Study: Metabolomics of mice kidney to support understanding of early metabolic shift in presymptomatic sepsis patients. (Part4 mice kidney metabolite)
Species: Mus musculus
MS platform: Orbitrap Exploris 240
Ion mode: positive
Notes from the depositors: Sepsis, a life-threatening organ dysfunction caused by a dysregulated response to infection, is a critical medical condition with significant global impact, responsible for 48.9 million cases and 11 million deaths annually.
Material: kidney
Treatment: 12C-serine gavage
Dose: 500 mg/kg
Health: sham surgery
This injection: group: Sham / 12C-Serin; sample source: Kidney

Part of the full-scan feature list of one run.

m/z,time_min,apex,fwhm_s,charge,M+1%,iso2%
215.164,7.85,4.2e5,5,-,-,-
183.138,7.85,3.1e5,9,-,-,-
187.126,7.85,2.7e5,4,-,-,-
308.171,7.86,6.4e5,3,-,-,-
237.147,7.86,5.2e5,6,-,-,-
81.070,7.86,4.6e5,5,-,-,-
185.154,7.86,3.3e5,5,-,-,-
100.076,7.86,2.8e5,3,-,-,-
317.243,7.87,6.4e5,3,-,-,-
442.338,7.87,4.9e5,5,-,-,-
236.907,7.87,3.2e5,69,-,-,-
254.994,7.88,4.7e5,3,-,-,-
174.992,7.89,1.5e6,3,-,-,-
534.255,7.89,9.5e5,3,-,-,-
348.990,7.89,6.7e5,3,-,-,-
350.987,7.89,5.8e5,3,-,-,-
98.984,7.89,5.2e5,3,-,-,-
392.228,7.89,5.1e5,3,-,-,-
176.989,7.89,4.9e5,3,-,-,-
244.206,7.90,3.4e5,3,-,-,-
398.242,7.91,4.4e5,3,-,-,-
118.979,7.91,2.2e5,53,-,-,-
764.814,7.91,2.1e5,3,-,-,-
450.825,7.91,2.0e5,55,-,-,-
308.186,7.92,3.9e5,3,-,-,-
197.154,7.92,3.1e5,15,-,-,-
266.139,7.93,7.6e5,3,-,-,-
202.180,7.93,6.7e5,3,-,-,-
242.212,7.93,4.4e5,3,-,-,-
620.292,7.94,8.0e5,3,-,-,-
225.149,7.97,1.5e6,3,-,-,-
396.274,7.97,3.5e5,3,-,-,-
139.148,7.98,1.3e6,3,-,-,-
81.070,7.98,1.2e6,3,-,-,-
177.127,7.98,1.0e6,3,-,-,-
179.107,7.98,7.3e5,3,-,-,-
135.080,7.98,6.2e5,3,-,-,-
97.101,7.98,5.9e5,3,-,-,-
803.303,7.98,3.8e5,3,-,-,-
277.179,7.98,3.2e5,5,-,-,-
187.148,7.98,3.2e5,3,-,-,-
217.143,7.98,2.2e5,6,-,-,-
309.204,7.99,5.9e5,5,-,-,-
427.317,7.99,4.1e5,3,-,-,-
205.159,7.99,2.8e5,5,-,-,-
382.837,8.00,2.5e5,59,-,-,-
371.241,8.01,1.2e6,69,-,-,-
225.196,8.01,1.2e6,3,-,-,-
209.154,8.01,1.2e6,4,-,-,-
213.149,8.01,3.5e5,10,-,-,-
181.122,8.01,3.2e5,5,-,-,-
285.206,8.01,2.6e5,5,-,-,-
307.188,8.01,2.2e5,3,-,-,-
228.269,8.02,6.6e5,4,-,-,-
295.190,8.02,4.3e5,3,-,-,-
384.275,8.02,3.2e5,5,-,-,-
355.246,8.02,3.2e5,3,-,-,-
339.215,8.02,2.8e5,3,-,-,-
158.027,8.02,2.3e5,77,-,-,-
269.174,8.02,2.2e5,17,-,-,-
299.062,8.03,4.8e5,7,-,-,-
446.239,8.03,3.7e5,3,-,-,-
318.281,8.03,3.5e5,3,-,-,-
297.243,8.03,2.6e5,5,-,-,-
267.195,8.03,2.4e5,13,-,-,-
198.185,8.04,5.8e5,3,-,-,-
264.873,8.04,2.5e5,60,-,-,-
238.142,8.04,2.2e5,3,-,-,-
213.185,8.04,2.1e5,17,-,-,-
369.384,8.05,2.1e5,20,-,-,-
288.290,8.06,1.1e6,5,1,16,-
227.201,8.06,8.0e5,3,-,-,-
376.298,8.06,6.6e5,19,-,-,-
381.298,8.06,4.9e5,58,-,-,-
700.730,8.06,2.5e5,3,3,105,-
191.179,8.06,2.4e5,7,-,-,-
210.185,8.06,2.3e5,3,-,-,-
302.269,8.08,1.4e6,3,1,21,-
437.194,8.08,9.0e5,3,-,-,-
119.085,8.08,6.5e5,3,-,-,-
446.254,8.08,5.5e5,3,-,-,-
319.175,8.08,3.3e5,3,-,-,-
223.169,8.08,3.3e5,11,-,-,-
184.170,8.08,3.3e5,4,-,-,-
616.177,8.09,1.6e6,3,1,39,-
249.206,8.09,1.6e6,5,1,12,-
173.154,8.09,3.5e5,4,-,-,-
271.188,8.09,2.6e5,5,-,-,-
372.244,8.09,2.3e5,55,-,-,-
219.138,8.10,8.6e5,3,-,-,-
254.211,8.10,4.0e5,3,-,-,-
620.363,8.10,3.4e5,3,-,-,-
226.951,8.10,2.1e5,58,-,-,-
230.248,8.11,7.8e5,3,-,-,-
214.253,8.11,4.6e5,4,-,-,-
217.122,8.12,6.7e5,3,-,-,-
225.128,8.12,3.7e5,3,-,-,-
283.188,8.12,3.5e5,3,-,-,-
331.217,8.12,3.4e5,4,-,-,-
359.316,8.12,2.4e5,56,-,-,-
